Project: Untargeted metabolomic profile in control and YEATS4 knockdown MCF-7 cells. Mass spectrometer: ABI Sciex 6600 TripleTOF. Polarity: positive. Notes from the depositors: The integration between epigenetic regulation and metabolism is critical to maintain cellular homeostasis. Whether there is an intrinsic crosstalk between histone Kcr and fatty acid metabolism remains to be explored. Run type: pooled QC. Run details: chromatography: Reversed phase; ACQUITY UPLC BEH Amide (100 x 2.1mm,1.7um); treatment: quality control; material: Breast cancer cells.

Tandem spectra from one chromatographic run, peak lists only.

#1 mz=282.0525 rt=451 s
Abundant [above 33% of base peak] | 120.068 / 162.952 / 184.082
Less abundant [8-33%] | 69.035 / 71.074 / 74.061 / 86.100 / 96.039 / 104.110 / 125.005

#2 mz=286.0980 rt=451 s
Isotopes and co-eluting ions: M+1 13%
Abundant [above 33% of base peak] | 86.098 / 209.008
Less abundant [8-33%] | 60.082 / 104.112 / 184.973 / 227.021 / 268.087 / 286.095
Low abundance [below 8%] | 70.067 / 182.992

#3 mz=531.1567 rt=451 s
Abundant [above 33% of base peak] | 184.080

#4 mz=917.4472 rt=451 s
Abundant [above 33% of base peak] | 184.076 / 917.451
Less abundant [8-33%] | 770.375
Low abundance [below 8%] | 57.955 / 278.115 / 372.400 / 373.211 / 501.789 / 588.270 / 602.308

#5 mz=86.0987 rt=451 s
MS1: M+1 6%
Abundant [above 33% of base peak] | 56.055 / 71.075
Less abundant [8-33%] | 41.025 / 42.035 / 42.906 / 57.060 / 65.947 / 68.044 / 70.068 / 74.947

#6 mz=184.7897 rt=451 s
Abundant [above 33% of base peak] | 87.102 / 98.988 / 125.004 / 126.007
Less abundant [8-33%] | 72.079
Low abundance [below 8%] | 45.034 / 60.081 / 61.085 / 71.075 / 105.114

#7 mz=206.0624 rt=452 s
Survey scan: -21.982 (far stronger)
Abundant [above 33% of base peak] | 86.098 / 125.005
Less abundant [8-33%] | 71.074 / 87.102 / 98.985 / 126.008 / 146.986
Low abundance [below 8%] | 56.053 / 72.079 / 185.080

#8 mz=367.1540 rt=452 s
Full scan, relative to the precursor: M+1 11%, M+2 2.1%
Abundant [above 33% of base peak] | 184.080
Less abundant [8-33%] | 104.110
Low abundance [below 8%] | 86.099 / 125.002

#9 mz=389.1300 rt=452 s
Abundant [above 33% of base peak] | 184.080
Less abundant [8-33%] | 104.111 / 122.072 / 152.059 / 206.061
Low abundance [below 8%] | 86.096 / 125.002 / 129.060 / 146.986 / 268.052

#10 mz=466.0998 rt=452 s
Abundant [above 33% of base peak] | 206.061
Less abundant [8-33%] | 136.069 / 142.028 / 146.985 / 162.026 / 184.084 / 216.044 / 255.048 / 319.071 / 337.082

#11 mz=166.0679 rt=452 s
Abundant [above 33% of base peak] | 71.074 / 86.099 / 103.055 / 120.088
Less abundant [8-33%] | 58.063 / 59.996 / 74.062 / 79.059 / 80.976 / 83.999

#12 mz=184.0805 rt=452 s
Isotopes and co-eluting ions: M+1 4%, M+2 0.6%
Abundant [above 33% of base peak] | 86.099 / 98.988 / 125.004
Less abundant [8-33%] | 45.035 / 60.083 / 71.075
Low abundance [below 8%] | 80.976 / 104.111 / 166.069 / 184.080

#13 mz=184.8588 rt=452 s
Abundant [above 33% of base peak] | 86.099 / 87.102 / 98.986 / 125.005 / 126.008
Less abundant [8-33%] | 45.034 / 60.083 / 71.074 / 72.079
Low abundance [below 8%] | 105.113

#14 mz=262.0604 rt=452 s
Abundant [above 33% of base peak] | 86.099 / 184.973
Low abundance [below 8%] | 60.083 / 71.074 / 87.102 / 158.957 / 166.961 / 202.986 / 244.046 / 262.060

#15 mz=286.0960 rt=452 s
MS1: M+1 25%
Abundant [above 33% of base peak] | 86.098 / 184.975 / 209.011
Less abundant [8-33%] | 71.075 / 104.110 / 158.955 / 202.980 / 227.023 / 244.046 / 262.060

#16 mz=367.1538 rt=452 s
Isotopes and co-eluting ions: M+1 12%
Abundant [above 33% of base peak] | 184.080
Less abundant [8-33%] | 104.111
Low abundance [below 8%] | 86.098 / 125.004

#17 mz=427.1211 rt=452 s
Abundant [above 33% of base peak] | 184.080 / 244.048
Less abundant [8-33%] | 86.098 / 104.110 / 350.038
Low abundance [below 8%] | 125.005 / 177.038 / 298.061 / 368.041 / 409.105

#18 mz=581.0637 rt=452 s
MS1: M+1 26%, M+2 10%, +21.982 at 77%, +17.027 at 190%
Abundant [above 33% of base peak] | 97.033
Less abundant [8-33%] | 244.044 / 405.027
Low abundance [below 8%] | 227.084 / 274.981 / 307.044 / 325.044 / 350.036 / 368.057 / 409.116

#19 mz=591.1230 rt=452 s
Abundant [above 33% of base peak] | 97.036 / 184.089 / 209.060 / 244.055 / 248.982 / 416.053 / 450.026 / 475.121 / 573.112 / 591.120

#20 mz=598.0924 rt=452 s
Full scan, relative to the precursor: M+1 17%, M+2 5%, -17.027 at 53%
Abundant [above 33% of base peak] | 97.031 / 405.025
Less abundant [8-33%] | 274.981
Low abundance [below 8%] | 227.076 / 292.995 / 307.047

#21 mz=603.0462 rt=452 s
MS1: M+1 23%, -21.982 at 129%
Abundant [above 33% of base peak] | 427.006
Less abundant [8-33%] | 405.030
Low abundance [below 8%] | 97.031 / 200.941 / 296.963 / 314.970 / 329.024 / 347.034

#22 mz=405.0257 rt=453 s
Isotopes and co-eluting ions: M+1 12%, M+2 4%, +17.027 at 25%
Abundant [above 33% of base peak] | 97.031
Low abundance [below 8%] | 69.035 / 113.038 / 227.074

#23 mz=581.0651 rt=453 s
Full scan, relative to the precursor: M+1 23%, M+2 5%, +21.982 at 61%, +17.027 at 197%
Abundant [above 33% of base peak] | 97.033
Less abundant [8-33%] | 177.001
Low abundance [below 8%] | 113.039 / 209.066 / 227.080 / 274.977 / 292.997 / 307.044 / 405.033

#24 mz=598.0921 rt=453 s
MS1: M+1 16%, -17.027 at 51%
Abundant [above 33% of base peak] | 97.031 / 405.025
Less abundant [8-33%] | 274.984 / 292.995
Low abundance [below 8%] | 227.076 / 307.047

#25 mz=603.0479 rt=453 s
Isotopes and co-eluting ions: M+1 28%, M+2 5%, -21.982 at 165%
Abundant [above 33% of base peak] | 427.009
Less abundant [8-33%] | 97.031 / 405.022
Low abundance [below 8%] | 200.941 / 249.058 / 274.981 / 296.963 / 314.980 / 329.026 / 347.034

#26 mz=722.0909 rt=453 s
Abundant [above 33% of base peak] | 142.031 / 546.050
Less abundant [8-33%] | 427.009
Low abundance [below 8%] | 44.052 / 222.001 / 318.073 / 405.019

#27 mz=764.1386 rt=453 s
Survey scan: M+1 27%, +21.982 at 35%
Abundant [above 33% of base peak] | 184.082

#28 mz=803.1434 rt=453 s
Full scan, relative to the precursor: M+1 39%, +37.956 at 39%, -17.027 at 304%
Abundant [above 33% of base peak] | 184.080 / 223.085
Low abundance [below 8%] | 86.096 / 125.004 / 134.029 / 178.870 / 185.071 / 227.958 / 547.078 / 627.063

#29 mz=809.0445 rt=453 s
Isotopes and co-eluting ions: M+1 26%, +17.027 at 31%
Abundant [above 33% of base peak] | 405.028
Less abundant [8-33%] | 97.031 / 274.974 / 292.988 / 307.044 / 484.990 / 501.054 / 809.049
Low abundance [below 8%] | 223.087 / 227.078

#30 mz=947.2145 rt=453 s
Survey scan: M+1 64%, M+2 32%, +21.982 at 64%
Abundant [above 33% of base peak] | 367.157
Low abundance [below 8%] | 104.113 / 184.078 / 389.385 / 405.028 / 484.996 / 771.117 / 809.029 / 938.265 / 947.219

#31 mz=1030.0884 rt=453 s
Abundant [above 33% of base peak] | 367.149 / 450.036 / 774.086 / 854.066
Less abundant [8-33%] | 86.098 / 428.046 / 603.054 / 626.057 / 934.464 / 960.270

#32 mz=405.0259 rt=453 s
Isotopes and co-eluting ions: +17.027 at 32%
Abundant [above 33% of base peak] | 97.033
Low abundance [below 8%] | 113.038 / 227.076

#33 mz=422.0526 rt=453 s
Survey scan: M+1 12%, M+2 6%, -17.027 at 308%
Abundant [above 33% of base peak] | 97.031
Low abundance [below 8%] | 227.074

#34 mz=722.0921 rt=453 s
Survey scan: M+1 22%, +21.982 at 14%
Abundant [above 33% of base peak] | 97.030 / 142.031 / 546.050
Less abundant [8-33%] | 405.030
Low abundance [below 8%] | 44.052 / 69.035 / 113.035 / 176.999 / 227.074 / 318.073

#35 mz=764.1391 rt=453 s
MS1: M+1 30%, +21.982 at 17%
Abundant [above 33% of base peak] | 184.080

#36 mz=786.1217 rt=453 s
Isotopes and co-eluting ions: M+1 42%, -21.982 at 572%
Abundant [above 33% of base peak] | 184.080
Low abundance [below 8%] | 206.061 / 530.096 / 610.097

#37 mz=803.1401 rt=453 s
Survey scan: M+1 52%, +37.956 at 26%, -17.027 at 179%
Abundant [above 33% of base peak] | 223.080
Less abundant [8-33%] | 184.080
Low abundance [below 8%] | 134.033 / 405.022 / 547.068 / 601.895 / 610.094 / 627.049

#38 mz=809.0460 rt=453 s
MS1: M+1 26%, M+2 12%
Abundant [above 33% of base peak] | 405.025
Less abundant [8-33%] | 97.030 / 274.981 / 292.997 / 307.044 / 484.993 / 809.053
Low abundance [below 8%] | 184.082 / 227.074 / 501.069

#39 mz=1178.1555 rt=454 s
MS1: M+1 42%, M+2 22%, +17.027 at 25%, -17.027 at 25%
Abundant [above 33% of base peak] | 809.045
Less abundant [8-33%] | 405.022 / 729.078 / 985.095
Low abundance [below 8%] | 581.077 / 598.087 / 649.115 / 810.061 / 905.115 / 1161.129

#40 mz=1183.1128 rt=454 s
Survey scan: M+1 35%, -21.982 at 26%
Abundant [above 33% of base peak] | 603.050 / 831.022 / 927.110 / 1007.073 / 1183.127
Less abundant [8-33%] | 427.009 / 729.075 / 751.050 / 779.087 / 809.041

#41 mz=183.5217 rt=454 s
Abundant [above 33% of base peak] | 86.100 / 98.988 / 125.005
Less abundant [8-33%] | 45.036 / 60.083 / 71.076
Low abundance [below 8%] | 56.051 / 80.977 / 104.112 / 166.069

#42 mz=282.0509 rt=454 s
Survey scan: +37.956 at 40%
Abundant [above 33% of base peak] | 86.099 / 98.986 / 125.005
Less abundant [8-33%] | 71.075 / 80.977 / 104.110 / 162.950 / 184.082
Low abundance [below 8%] | 60.082 / 166.069

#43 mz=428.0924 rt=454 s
Abundant [above 33% of base peak] | 136.066
Less abundant [8-33%] | 348.084
Low abundance [below 8%] | 97.030

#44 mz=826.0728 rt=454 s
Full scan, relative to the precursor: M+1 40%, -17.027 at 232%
Abundant [above 33% of base peak] | 136.067 / 405.019 / 809.048
Less abundant [8-33%] | 97.029 / 484.998 / 711.074
Low abundance [below 8%] | 227.080 / 292.992 / 348.092 / 501.044

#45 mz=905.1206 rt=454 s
Abundant [above 33% of base peak] | 184.080 / 405.024
Less abundant [8-33%] | 484.983 / 729.093 / 764.158 / 809.064
Low abundance [below 8%] | 202.964 / 325.091 / 464.069 / 588.096

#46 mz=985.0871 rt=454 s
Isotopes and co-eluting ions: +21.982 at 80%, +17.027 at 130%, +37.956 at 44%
Abundant [above 33% of base peak] | 809.036
Less abundant [8-33%] | 367.160 / 405.033 / 484.989 / 729.081 / 764.115
Low abundance [below 8%] | 97.033 / 184.087 / 270.310 / 325.064

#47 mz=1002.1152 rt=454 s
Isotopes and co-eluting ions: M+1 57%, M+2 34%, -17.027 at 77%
Abundant [above 33% of base peak] | 809.048
Less abundant [8-33%] | 405.024 / 729.077 / 985.089
Low abundance [below 8%] | 484.992 / 581.079 / 598.086 / 682.569 / 711.074 / 726.783

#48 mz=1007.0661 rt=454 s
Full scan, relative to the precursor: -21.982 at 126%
Abundant [above 33% of base peak] | 427.014 / 603.053 / 831.029
Less abundant [8-33%] | 184.080 / 427.116 / 729.093 / 751.049 / 809.056 / 883.420
Low abundance [below 8%] | 163.011

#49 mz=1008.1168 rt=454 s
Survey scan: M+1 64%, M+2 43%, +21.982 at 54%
Abundant [above 33% of base peak] | 428.054
Less abundant [8-33%] | 832.054
Low abundance [below 8%] | 184.083 / 348.100 / 427.020 / 508.134 / 603.042 / 604.082 / 752.097 / 1008.119

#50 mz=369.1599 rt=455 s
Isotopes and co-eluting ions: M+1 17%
Abundant [above 33% of base peak] | 104.108 / 184.080 / 185.082 / 186.085
Less abundant [8-33%] | 86.099 / 105.113
Low abundance [below 8%] | 60.082 / 87.099 / 106.117 / 125.000

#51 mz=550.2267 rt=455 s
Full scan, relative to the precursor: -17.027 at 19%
Abundant [above 33% of base peak] | 104.110 / 367.154
Less abundant [8-33%] | 177.038 / 184.078 / 231.049 / 421.101
Low abundance [below 8%] | 243.055 / 245.068 / 318.068 / 475.114

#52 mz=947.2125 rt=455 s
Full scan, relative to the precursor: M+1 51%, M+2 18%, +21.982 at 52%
Abundant [above 33% of base peak] | 367.154
Low abundance [below 8%] | 104.111 / 184.080 / 947.222

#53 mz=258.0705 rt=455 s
Abundant [above 33% of base peak] | 104.110
Less abundant [8-33%] | 86.099 / 125.002 / 184.078
Low abundance [below 8%] | 45.034 / 56.054 / 60.083 / 70.067 / 98.986 / 166.065

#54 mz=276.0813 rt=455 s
Abundant [above 33% of base peak] | 84.048 / 136.934
Less abundant [8-33%] | 44.049 / 56.052 / 69.034 / 72.081 / 98.992 / 104.112 / 130.090 / 136.071

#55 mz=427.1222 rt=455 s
Abundant [above 33% of base peak] | 244.053
Less abundant [8-33%] | 86.096 / 350.035 / 368.046 / 409.110
Low abundance [below 8%] | 72.081 / 104.111 / 177.036 / 184.969 / 427.127

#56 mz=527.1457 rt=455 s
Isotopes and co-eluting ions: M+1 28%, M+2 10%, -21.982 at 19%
Abundant [above 33% of base peak] | 206.063
Low abundance [below 8%] | 146.988 / 244.053

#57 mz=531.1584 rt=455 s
Abundant [above 33% of base peak] | 184.082
Low abundance [below 8%] | 206.065

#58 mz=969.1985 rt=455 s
Abundant [above 33% of base peak] | 184.082 / 367.154 / 969.195
Less abundant [8-33%] | 389.144 / 713.193 / 793.110
Low abundance [below 8%] | 69.003 / 104.108 / 109.992 / 205.784

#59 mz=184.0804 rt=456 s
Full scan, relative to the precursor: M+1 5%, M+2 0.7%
Abundant [above 33% of base peak] | 71.076 / 86.100 / 98.988 / 125.005
Less abundant [8-33%] | 45.035 / 60.084
Low abundance [below 8%] | 80.976 / 104.111 / 166.070 / 184.082

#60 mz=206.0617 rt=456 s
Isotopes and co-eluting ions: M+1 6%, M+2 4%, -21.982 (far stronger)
Abundant [above 33% of base peak] | 71.075 / 86.099 / 98.988 / 125.004
Less abundant [8-33%] | 60.083
Low abundance [below 8%] | 56.051 / 80.974 / 104.108 / 166.070 / 184.076
